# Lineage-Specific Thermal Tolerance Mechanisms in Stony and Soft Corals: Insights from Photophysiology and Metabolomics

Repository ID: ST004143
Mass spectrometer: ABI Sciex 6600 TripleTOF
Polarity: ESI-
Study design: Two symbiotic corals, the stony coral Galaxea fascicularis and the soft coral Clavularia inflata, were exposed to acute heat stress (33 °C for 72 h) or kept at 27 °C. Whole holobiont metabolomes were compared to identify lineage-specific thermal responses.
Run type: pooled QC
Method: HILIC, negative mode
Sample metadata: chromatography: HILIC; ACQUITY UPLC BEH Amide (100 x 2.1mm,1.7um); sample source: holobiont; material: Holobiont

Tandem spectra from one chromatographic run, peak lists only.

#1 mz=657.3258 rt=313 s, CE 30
249.058;55,
657.327;100

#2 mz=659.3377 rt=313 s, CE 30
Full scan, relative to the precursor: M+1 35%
659.333;100

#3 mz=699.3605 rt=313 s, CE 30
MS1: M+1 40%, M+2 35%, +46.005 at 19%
699.294;62,
699.355;100,
699.376;7

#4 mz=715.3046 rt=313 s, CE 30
651.305;9,
715.306;100

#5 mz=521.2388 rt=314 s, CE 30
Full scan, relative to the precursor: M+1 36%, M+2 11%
485.225;21,
485.252;100,
521.246;33

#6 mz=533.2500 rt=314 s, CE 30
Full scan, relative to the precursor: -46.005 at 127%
489.227;33,
489.245;100,
503.245;34

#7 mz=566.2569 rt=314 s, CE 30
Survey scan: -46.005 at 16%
516.222;5,
534.196;24,
534.220;13,
534.249;100,
566.265;73

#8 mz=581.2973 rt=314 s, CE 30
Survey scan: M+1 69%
258.969;23,
581.299;100

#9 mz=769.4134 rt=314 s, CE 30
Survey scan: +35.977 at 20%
725.378;3,
769.415;100

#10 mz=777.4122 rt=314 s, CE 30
733.376;4,
733.437;7,
777.417;100

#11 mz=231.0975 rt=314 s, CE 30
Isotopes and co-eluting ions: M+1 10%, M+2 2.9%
97.075;100

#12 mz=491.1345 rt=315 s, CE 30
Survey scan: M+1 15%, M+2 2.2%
61.989;100

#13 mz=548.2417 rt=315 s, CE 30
61.989;75,
467.224;19,
485.241;100,
530.254;8

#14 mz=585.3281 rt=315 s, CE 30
232.114;71,
455.138;100,
541.276;82,
585.320;28

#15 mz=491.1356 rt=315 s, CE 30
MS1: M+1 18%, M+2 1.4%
61.989;100

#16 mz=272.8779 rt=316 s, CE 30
59.013;10,
116.929;100,
187.025;21,
236.870;14,
254.874;17

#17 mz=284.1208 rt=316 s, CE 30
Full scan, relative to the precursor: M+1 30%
59.014;20,
114.090;7,
116.071;100

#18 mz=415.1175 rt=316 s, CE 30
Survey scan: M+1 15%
61.988;100,
197.087;10,
237.080;3,
323.143;3

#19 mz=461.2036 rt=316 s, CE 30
127.060;41,
128.034;42,
417.166;100,
443.196;77

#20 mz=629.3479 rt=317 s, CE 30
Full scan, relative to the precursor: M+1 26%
497.310;3,
541.331;3,
585.372;1,
599.386;1,
611.295;5,
629.345;100

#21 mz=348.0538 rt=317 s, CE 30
123.053;6,
123.059;32,
138.984;46,
150.052;13,
167.052;60,
175.027;14,
190.047;100,
193.040;50,
193.053;83,
208.059;93,
219.035;38,
220.040;8,
226.068;12,
227.030;16,
234.050;32,
234.067;32,
237.044;56,
251.021;25,
252.070;16,
252.086;12,
253.021;49,
271.020;26

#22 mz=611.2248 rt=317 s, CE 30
244.080;100

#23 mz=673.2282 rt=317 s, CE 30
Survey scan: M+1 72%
244.083;100

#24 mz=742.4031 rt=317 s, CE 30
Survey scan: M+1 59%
698.341;1,
698.369;7,
698.394;8,
742.412;100

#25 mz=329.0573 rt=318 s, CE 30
61.987;16,
61.991;16,
98.064;22,
142.093;11,
144.067;21,
150.056;51,
167.055;100,
185.068;27,
248.967;28

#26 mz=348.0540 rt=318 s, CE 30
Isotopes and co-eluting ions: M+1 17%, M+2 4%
42.998;6,
120.972;16,
123.061;11,
138.984;31,
167.047;13,
167.063;23,
175.023;48,
176.028;13,
190.051;59,
193.036;60,
193.052;23,
208.060;100,
226.070;15,
234.063;20,
237.047;8,
252.072;26,
271.014;46

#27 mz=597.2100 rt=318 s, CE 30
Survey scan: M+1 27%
244.080;100

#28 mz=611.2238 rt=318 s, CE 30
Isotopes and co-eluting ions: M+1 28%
244.081;100

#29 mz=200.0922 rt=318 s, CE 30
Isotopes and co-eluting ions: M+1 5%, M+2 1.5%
61.993;100

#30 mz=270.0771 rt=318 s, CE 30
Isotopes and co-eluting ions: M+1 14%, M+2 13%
95.976;10,
141.094;100,
149.046;64

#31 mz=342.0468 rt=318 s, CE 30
112.040;22,
150.059;100,
167.053;53,
182.085;28

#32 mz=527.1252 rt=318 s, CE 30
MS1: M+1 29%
150.057;22,
167.056;13,
168.068;6,
182.081;9,
226.070;21,
244.079;100,
244.103;4

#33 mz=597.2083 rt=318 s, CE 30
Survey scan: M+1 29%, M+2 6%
150.055;3,
244.082;100

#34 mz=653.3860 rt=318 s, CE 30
244.089;100

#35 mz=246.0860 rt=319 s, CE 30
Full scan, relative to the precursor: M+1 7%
42.000;31,
69.035;50,
100.015;12,
112.039;51,
120.044;60,
122.038;100,
123.041;87,
150.054;44,
151.056;45,
152.039;15,
152.057;45,
152.069;15,
168.055;78,
169.057;16,
169.067;24

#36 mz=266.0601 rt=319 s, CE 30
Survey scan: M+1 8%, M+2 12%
61.986;41,
96.962;38,
166.049;100

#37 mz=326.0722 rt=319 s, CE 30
59.015;17,
139.015;13,
141.003;40,
150.050;14,
150.060;55,
185.069;61,
209.057;81,
224.030;100,
232.061;51,
248.042;70,
251.036;18

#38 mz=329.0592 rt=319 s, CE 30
61.989;22,
110.063;24,
150.053;100,
167.062;36,
182.078;23,
244.084;9

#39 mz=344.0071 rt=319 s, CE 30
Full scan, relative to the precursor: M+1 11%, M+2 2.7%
99.926;29,
100.934;88,
116.927;40,
150.055;36,
165.042;47,
218.972;32,
230.958;100,
236.980;34,
248.988;12,
267.014;48,
282.026;61,
282.037;86

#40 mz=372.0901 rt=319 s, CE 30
158.097;100,
159.071;43,
239.146;88

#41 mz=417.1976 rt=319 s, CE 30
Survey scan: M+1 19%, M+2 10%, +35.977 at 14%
59.014;71,
61.989;58,
114.056;39,
329.132;33,
329.153;100

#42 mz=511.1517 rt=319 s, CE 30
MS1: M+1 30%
150.058;33,
226.068;12,
244.079;100,
266.066;9,
511.154;30

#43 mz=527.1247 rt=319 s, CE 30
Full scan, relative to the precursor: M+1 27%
150.052;9,
150.064;11,
244.081;100

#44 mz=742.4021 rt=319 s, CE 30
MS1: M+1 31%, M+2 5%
698.361;11,
698.389;4,
742.413;100

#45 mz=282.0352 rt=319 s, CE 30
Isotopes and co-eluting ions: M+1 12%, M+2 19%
108.050;56,
145.062;28,
167.079;10,
209.007;100

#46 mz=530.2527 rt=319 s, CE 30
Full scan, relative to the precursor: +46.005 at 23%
128.033;3,
133.051;5,
177.038;2,
244.070;11,
468.260;6,
486.247;9,
486.307;6,
500.232;14,
500.251;37,
512.220;10,
512.259;16,
530.249;100

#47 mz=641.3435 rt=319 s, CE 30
537.286;6,
579.306;49,
597.320;100

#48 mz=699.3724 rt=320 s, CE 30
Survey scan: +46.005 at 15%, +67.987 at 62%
655.406;16,
699.377;100

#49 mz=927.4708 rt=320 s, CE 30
839.403;3,
883.488;1,
927.480;100

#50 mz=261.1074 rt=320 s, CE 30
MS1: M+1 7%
59.017;12,
60.993;100,
72.970;36,
98.948;14,
116.954;58,
154.916;42,
172.919;11

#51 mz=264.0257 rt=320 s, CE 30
59.015;100,
59.020;27,
96.048;34,
166.052;22
